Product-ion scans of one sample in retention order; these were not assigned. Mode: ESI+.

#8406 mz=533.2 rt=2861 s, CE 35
BIG PEAKS (above 50% of base peak): 516.1
MID-SIZE PEAKS (10-50%): 488.0	412.3	370.3	456.0
SMALL PEAKS (below 10%): 369.2	394.3	428.2	430.2	470.0	474.3	438.3	410.2	411.2	420.3	472.2	437.7	342.3	368.2	414.4	352.2	396.2	498.2

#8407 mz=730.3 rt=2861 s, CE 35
BIG PEAKS (above 50% of base peak): 533.2
MID-SIZE PEAKS (10-50%): 515.1	455.2	487.2	473.2	411.3
SMALL PEAKS (below 10%): 419.2	369.2	437.1	497.2	694.3	359.2	471.0	413.2	393.4	431.1	409.2	427.0	505.0	551.0	391.1	429.3	693.3	479.4

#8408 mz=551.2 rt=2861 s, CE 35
BIG PEAKS (above 50% of base peak): 533.2
MID-SIZE PEAKS (10-50%): 515.2
SMALL PEAKS (below 10%): 505.2	473.3	411.3	455.2	471.3

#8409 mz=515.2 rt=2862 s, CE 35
BIG PEAKS (above 50% of base peak): 412.2	470.3
MID-SIZE PEAKS (10-50%): 456.3	394.3	438.2	498.2	472.1	420.2	392.2	410.2	368.2	411.2	350.3	469.5	393.2
SMALL PEAKS (below 10%): 374.3	402.3	332.2	409.6	455.3	414.3	370.2	364.2	480.3	231.2	352.3	382.2	378.4	334.3	428.2	324.2	437.2	367.3	339.3	391.4	160.9

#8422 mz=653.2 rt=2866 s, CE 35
BIG PEAKS (above 50% of base peak): 347.1
SMALL PEAKS (below 10%): 635.2	389.2

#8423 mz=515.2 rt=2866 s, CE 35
BIG PEAKS (above 50% of base peak): 412.3	470.2	456.3
MID-SIZE PEAKS (10-50%): 394.3	438.2	411.4	420.2	498.3	410.2	455.5	392.2	472.2	368.3	393.4	367.4	469.1	437.1	350.3	334.3	409.2	391.0	419.4	352.2	340.2	322.2	370.3	414.2	161.0	213.0
SMALL PEAKS (below 10%): 396.3	332.3	428.3	402.2	376.3	378.3	290.2

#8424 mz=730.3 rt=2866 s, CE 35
BIG PEAKS (above 50% of base peak): 533.1
MID-SIZE PEAKS (10-50%): 515.1	455.1	473.3
SMALL PEAKS (below 10%): 419.3	487.1	471.1	413.3	369.2	712.5	427.2	411.2	667.6	489.1	359.1	351.4	593.6	572.4

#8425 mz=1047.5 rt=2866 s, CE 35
BIG PEAKS (above 50% of base peak): 421.2
MID-SIZE PEAKS (10-50%): 1011.9	812.5	795.5	923.7	843.8	1029.5
SMALL PEAKS (below 10%): 490.3

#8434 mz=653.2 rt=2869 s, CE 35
BIG PEAKS (above 50% of base peak): 347.1
SMALL PEAKS (below 10%): 635.3	389.1

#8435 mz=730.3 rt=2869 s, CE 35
BIG PEAKS (above 50% of base peak): 533.2
MID-SIZE PEAKS (10-50%): 515.2	455.1	694.2	473.0	411.2
SMALL PEAKS (below 10%): 487.0	437.2	497.2	385.3	419.1	471.3	550.9	456.0	681.4	687.5

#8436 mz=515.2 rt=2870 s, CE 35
BIG PEAKS (above 50% of base peak): 412.2	456.3
MID-SIZE PEAKS (10-50%): 394.3	438.3	470.2	420.3	368.2	410.3	392.3	498.2	472.1	411.3	455.3	378.3	322.2	161.0	402.4	352.3	393.2	414.3	396.2
SMALL PEAKS (below 10%): 350.2	373.9	376.2	340.2	428.2	324.3	364.4	215.2	382.1	437.2	187.0	216.1	290.2	386.0	409.7

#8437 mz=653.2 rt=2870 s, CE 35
BIG PEAKS (above 50% of base peak): 347.1	348.1
MID-SIZE PEAKS (10-50%): 636.2
SMALL PEAKS (below 10%): 635.2	390.3	389.3	618.1

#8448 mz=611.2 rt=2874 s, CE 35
BIG PEAKS (above 50% of base peak): 449.0	592.9	575.2	465.0	303.1	447.1
MID-SIZE PEAKS (10-50%): 430.9	413.3	557.2	344.8	489.2	369.1
SMALL PEAKS (below 10%): 345.5	473.0	526.8	195.0	539.3	497.1	417.2	480.3	327.3	399.0	581.5	332.2	491.1	177.2	452.7	487.2	441.2	498.5	427.5	428.7

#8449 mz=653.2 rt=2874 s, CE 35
BIG PEAKS (above 50% of base peak): 348.1	347.1
MID-SIZE PEAKS (10-50%): 636.2
SMALL PEAKS (below 10%): 390.2	389.2	333.1

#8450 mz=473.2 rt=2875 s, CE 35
BIG PEAKS (above 50% of base peak): 427.2	455.3
MID-SIZE PEAKS (10-50%): 369.2	413.2	429.3	411.2	437.3	367.0
SMALL PEAKS (below 10%): 341.3	393.2	385.3	409.2	310.9	323.3	419.2	315.4	349.3	351.2	395.3	329.1	324.9	473.1

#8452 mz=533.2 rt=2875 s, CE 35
BIG PEAKS (above 50% of base peak): 517.2
MID-SIZE PEAKS (10-50%): 489.1	413.3	287.0	457.2	371.2	473.2	370.3	411.0	369.3	491.3	412.3	431.4
SMALL PEAKS (below 10%): 471.1	429.3	475.4	439.2	428.5	415.3	515.2	393.4	430.5	488.2	343.3	421.1	438.5	394.9	337.1	499.4	353.3	437.4	325.3	368.6

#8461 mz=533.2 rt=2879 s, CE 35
BIG PEAKS (above 50% of base peak): 515.2
MID-SIZE PEAKS (10-50%): 487.1	369.2	411.3	455.3	437.2	429.3
SMALL PEAKS (below 10%): 427.0	341.3	393.3	409.3	469.2	413.2	367.3	473.2	419.3	471.3	351.3	391.2	395.2	161.1

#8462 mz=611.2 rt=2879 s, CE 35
BIG PEAKS (above 50% of base peak): 465.0	303.1	449.2	592.9
MID-SIZE PEAKS (10-50%): 447.1	575.1	431.2	345.1	413.2	488.9	369.3
SMALL PEAKS (below 10%): 556.9	566.8	557.5	469.3	601.5	473.2	459.2	567.7	195.1	429.2	411.2	315.1

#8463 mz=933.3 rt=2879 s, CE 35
BIG PEAKS (above 50% of base peak): 625.2	771.2	753.5	607.4
MID-SIZE PEAKS (10-50%): 623.4	459.3	620.5	290.9	787.1	723.4	648.5	905.0	817.6	769.4	709.2	915.4	465.4	483.2	845.9	812.9	854.8	739.4	735.3	591.1	770.2	486.9	699.1	627.2	558.6	800.4	650.5	885.3	569.0	649.4
SMALL PEAKS (below 10%): 831.6	771.9

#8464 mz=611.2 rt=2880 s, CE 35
BIG PEAKS (above 50% of base peak): 466.1	450.2
MID-SIZE PEAKS (10-50%): 304.2	303.1	594.1	465.2	431.2	345.5	449.3	576.2	414.1	448.0	447.0	593.3	490.0	432.2
SMALL PEAKS (below 10%): 323.1	568.3	538.5	466.7	305.2	480.4	473.4	540.3	578.0	211.3	545.7	481.2	566.6	412.3	555.3	498.4	595.1	439.7	428.5	177.1

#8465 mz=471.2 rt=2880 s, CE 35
BIG PEAKS (above 50% of base peak): 427.3
MID-SIZE PEAKS (10-50%): 411.3	453.1	409.3	425.4	309.3	323.0	382.7	205.0	367.3
SMALL PEAKS (below 10%): 339.2	291.2	393.3	333.1	347.4	351.2	307.4	471.5	162.9	410.7	375.4	341.3	349.3	428.3	159.1	463.0	245.2	365.4	187.2	340.1	315.4	149.0	160.9	329.3	385.4	377.4

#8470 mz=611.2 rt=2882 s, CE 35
BIG PEAKS (above 50% of base peak): 465.0	303.1
MID-SIZE PEAKS (10-50%): 449.0	593.2	447.1	431.1	575.0	413.1	592.6
SMALL PEAKS (below 10%): 345.0	557.2	489.2	490.9	281.1	369.1	469.4	327.1

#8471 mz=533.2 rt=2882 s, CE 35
BIG PEAKS (above 50% of base peak): 515.3
MID-SIZE PEAKS (10-50%): 369.3	487.1	411.2	455.3	429.3	437.2	409.1
SMALL PEAKS (below 10%): 427.0	473.2	341.2	471.2	469.1	393.3	413.1	367.2	351.3	385.1	381.2	419.2

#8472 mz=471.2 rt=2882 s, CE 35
BIG PEAKS (above 50% of base peak): 427.3
MID-SIZE PEAKS (10-50%): 453.1	411.4	425.4	369.3	367.1	339.5	245.0	309.3	205.1	409.3	452.5	461.5	145.1
SMALL PEAKS (below 10%): 159.2	340.3	385.3	413.3	295.1	223.2	454.1	393.2	333.3	261.2	343.3	197.2	161.1	462.9	358.0	321.4	429.9	187.2	198.9	353.3	435.3	402.9

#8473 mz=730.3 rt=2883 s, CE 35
BIG PEAKS (above 50% of base peak): 533.1
MID-SIZE PEAKS (10-50%): 455.1	515.1	711.3	473.3	437.4	471.3	487.3	718.4
SMALL PEAKS (below 10%): 679.3	610.9	344.1	295.1	427.2	646.2	497.1	413.1	303.3	573.2	567.3	281.2	453.0	359.2	685.7	456.5	677.3	558.5	645.6	445.3	708.2	568.3	497.7	469.3	465.5	397.2	421.2

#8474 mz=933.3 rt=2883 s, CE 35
BIG PEAKS (above 50% of base peak): 914.4	625.2	705.6	768.8	607.4	578.2	787.0	872.3	916.3	825.1	591.2	753.4
MID-SIZE PEAKS (10-50%): 343.1	915.6	589.5	846.6	721.6	888.7	786.1	919.1	823.4	771.1	818.7	275.3	685.1	329.1	528.7	699.4	728.0	641.1	425.0	564.6	392.9	807.4	843.4	407.0

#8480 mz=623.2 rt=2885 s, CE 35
BIG PEAKS (above 50% of base peak): 317.1
SMALL PEAKS (below 10%): 605.3	359.2

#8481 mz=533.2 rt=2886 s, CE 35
BIG PEAKS (above 50% of base peak): 515.2	369.3
MID-SIZE PEAKS (10-50%): 411.3	487.1	455.3	429.3	437.3	341.4	393.3
SMALL PEAKS (below 10%): 469.1	413.3	427.2	367.3	471.3	473.1	187.0	351.2	409.3	395.2	377.3	385.1	419.1

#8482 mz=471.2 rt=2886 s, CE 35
BIG PEAKS (above 50% of base peak): 427.2
MID-SIZE PEAKS (10-50%): 204.9	453.2	411.4	309.3	159.0	409.3	367.1	245.2	187.1
SMALL PEAKS (below 10%): 339.2	145.0	425.1	255.0	371.4	390.4	295.1	223.2	269.2	281.1	283.2	227.0	341.1	399.3	315.2	452.3	454.1	291.3	162.9	393.4	329.2	383.5	164.9	333.7

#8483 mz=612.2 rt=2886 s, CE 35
BIG PEAKS (above 50% of base peak): 466.0
MID-SIZE PEAKS (10-50%): 304.1	465.0	450.3	303.1	432.2	414.2	449.1	594.2
SMALL PEAKS (below 10%): 448.4	430.9	413.3	370.2	576.0	345.1	282.0	346.2	447.3	281.0

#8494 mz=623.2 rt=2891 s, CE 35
BIG PEAKS (above 50% of base peak): 317.1
SMALL PEAKS (below 10%): 605.2	359.2

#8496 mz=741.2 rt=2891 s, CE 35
BIG PEAKS (above 50% of base peak): 609.0	723.2
MID-SIZE PEAKS (10-50%): 705.0	728.8	668.6	591.3	695.9	579.2	578.4	687.2	650.9	573.1	426.5	679.7	329.3	471.3	615.1	213.1	526.9	506.3	437.2	709.7	722.3	595.3	387.3	381.2	432.5
SMALL PEAKS (below 10%): 669.4	537.3	523.4	560.3	476.9	673.2	355.3	645.1	485.3

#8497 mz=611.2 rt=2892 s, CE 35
BIG PEAKS (above 50% of base peak): 466.0	303.1	465.1
MID-SIZE PEAKS (10-50%): 304.2	450.1	449.1	432.1	414.2	431.1
SMALL PEAKS (below 10%): 594.2	346.2	413.2	281.0	448.0	345.1	370.2	568.2	282.0	328.2

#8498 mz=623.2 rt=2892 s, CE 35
BIG PEAKS (above 50% of base peak): 597.4	317.1	319.1	318.1	479.1
MID-SIZE PEAKS (10-50%): 468.2	536.2	607.2	377.0
SMALL PEAKS (below 10%): 361.2	463.2	606.1	360.2	359.2	321.1	213.2	287.1

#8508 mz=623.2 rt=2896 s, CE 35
BIG PEAKS (above 50% of base peak): 317.1
SMALL PEAKS (below 10%): 605.2	359.1

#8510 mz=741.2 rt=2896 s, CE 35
BIG PEAKS (above 50% of base peak): 609.0	573.0	723.3	704.7
MID-SIZE PEAKS (10-50%): 705.5	722.6	687.3	515.1	615.2	387.1	591.2	662.7	447.0	669.0	721.5	339.2	682.6	610.5	579.6	611.2	349.1	513.0	624.5	678.1	420.2	314.2	657.3	615.8	601.7	554.9	558.0	697.7	303.1	476.9	310.5	429.3

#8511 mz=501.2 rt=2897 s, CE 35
BIG PEAKS (above 50% of base peak): 457.3
MID-SIZE PEAKS (10-50%): 484.3	253.3	462.5	483.3	339.2	439.6	369.3
SMALL PEAKS (below 10%): 469.0	385.5	458.4	251.2	333.9	414.4	445.2	235.2	386.2	212.0	415.3	435.2	465.1	346.2	460.2	328.4	217.0	381.3	455.1	448.4	400.4	338.1	223.0	170.0	316.2	361.0	233.2

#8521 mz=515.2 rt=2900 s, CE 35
BIG PEAKS (above 50% of base peak): 412.2	470.2	456.2
MID-SIZE PEAKS (10-50%): 438.2	394.3	420.3	414.3	410.2	370.2	472.2	392.3	411.2	393.5	368.2	231.0	428.2	498.3	187.2	437.4
SMALL PEAKS (below 10%): 161.0	376.3	232.0	469.2	413.3	455.3	350.3	378.2	395.7	369.3	396.4	352.3	360.3	334.2	474.2	402.2	409.3

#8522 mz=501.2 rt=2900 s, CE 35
BIG PEAKS (above 50% of base peak): 457.3
MID-SIZE PEAKS (10-50%): 483.5	301.2	415.3	235.3	484.4	486.2	493.7
SMALL PEAKS (below 10%): 205.1	173.0	458.6	465.6	231.9	338.7	242.9	256.1	339.4	222.1	355.3	297.1	265.3	456.2	361.2	397.6

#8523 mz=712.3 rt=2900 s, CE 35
BIG PEAKS (above 50% of base peak): 515.3
MID-SIZE PEAKS (10-50%): 455.1
SMALL PEAKS (below 10%): 411.3	471.1	419.2	393.2	469.2	437.2	409.2

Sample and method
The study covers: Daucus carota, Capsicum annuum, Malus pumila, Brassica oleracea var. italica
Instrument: LTQ-FT (Thermo Fisher Scientific)
This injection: isolate: KDRI2022_SE62_KP010; organism: Citrus unshiu; tissue: peeled fruit
Dataset: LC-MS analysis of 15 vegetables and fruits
